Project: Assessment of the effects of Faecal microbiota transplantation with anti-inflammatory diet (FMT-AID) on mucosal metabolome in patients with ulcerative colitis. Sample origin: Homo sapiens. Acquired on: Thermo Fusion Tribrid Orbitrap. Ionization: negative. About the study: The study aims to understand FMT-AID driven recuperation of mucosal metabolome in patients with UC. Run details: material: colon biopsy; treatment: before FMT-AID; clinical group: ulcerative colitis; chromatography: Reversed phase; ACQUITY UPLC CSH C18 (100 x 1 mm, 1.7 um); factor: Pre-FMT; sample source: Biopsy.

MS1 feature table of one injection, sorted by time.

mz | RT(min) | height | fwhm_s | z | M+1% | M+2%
609.1081 | 4.45 | 2.0e4 | 9 | - | - | -
159.0298 | 4.45 | 1.6e4 | 101 | - | - | -
497.9920 | 4.45 | 1.5e4 | 11 | - | - | -
655.1139 | 4.45 | 1.4e4 | 9 | - | - | -
360.0716 | 4.45 | 1.1e4 | 21 | - | - | -
114.0559 | 4.45 | 9.0e3 | 259 | - | - | -
225.1133 | 4.45 | 8.8e3 | 59 | - | - | -
169.0142 | 4.45 | 8.3e3 | 39 | - | - | -
118.0508 | 4.45 | 6.6e3 | 21 | - | - | -
217.1194 | 4.48 | 1.8e4 | 14 | - | - | -
497.1020 | 4.48 | 1.3e4 | 16 | - | - | -
198.0408 | 4.48 | 6.0e3 | 12 | - | - | -
174.9816 | 4.48 | 5.9e3 | 12 | - | - | -
422.0261 | 4.51 | 5.5e4 | 7 | - | - | -
91.0129 | 4.51 | 3.8e4 | 9 | - | - | -
395.0071 | 4.51 | 3.1e4 | 7 | - | - | -
418.0135 | 4.51 | 2.3e4 | 7 | - | - | -
376.0666 | 4.51 | 1.8e4 | 62 | - | - | -
470.2259 | 4.51 | 1.8e4 | 7 | - | - | -
133.0505 | 4.51 | 1.5e4 | 471 | - | - | -
238.9969 | 4.51 | 1.1e4 | 119 | - | - | -
659.1473 | 4.54 | 3.4e4 | 11 | 1 | 28 | -
366.1308 | 4.54 | 2.3e4 | 7 | - | - | -
112.0402 | 4.54 | 2.0e4 | 45 | - | - | -
385.8678 | 4.54 | 7.8e3 | 48 | - | - | -
439.8888 | 4.54 | 6.6e3 | 16 | - | - | -
221.0104 | 4.54 | 6.3e3 | 11 | - | - | -
388.0653 | 4.57 | 5.4e4 | 220 | - | - | -
241.0831 | 4.57 | 3.6e4 | 9 | - | - | -
277.0598 | 4.57 | 2.5e4 | 7 | - | - | -
304.0789 | 4.57 | 2.1e4 | 9 | - | - | -
258.0055 | 4.57 | 9.2e3 | 27 | - | - | -
291.8652 | 4.57 | 7.1e3 | 28 | - | - | -
324.5293 | 4.57 | 5.7e3 | 20 | - | - | -
353.8962 | 4.60 | 2.7e4 | 179 | - | - | -
196.9852 | 4.60 | 1.6e4 | 36 | - | - | -
252.9035 | 4.60 | 9.9e3 | 210 | - | - | -
356.8308 | 4.60 | 7.8e3 | 44 | - | - | -
205.0871 | 4.60 | 7.5e3 | 27 | - | - | -
248.9189 | 4.60 | 7.5e3 | 46 | - | - | -
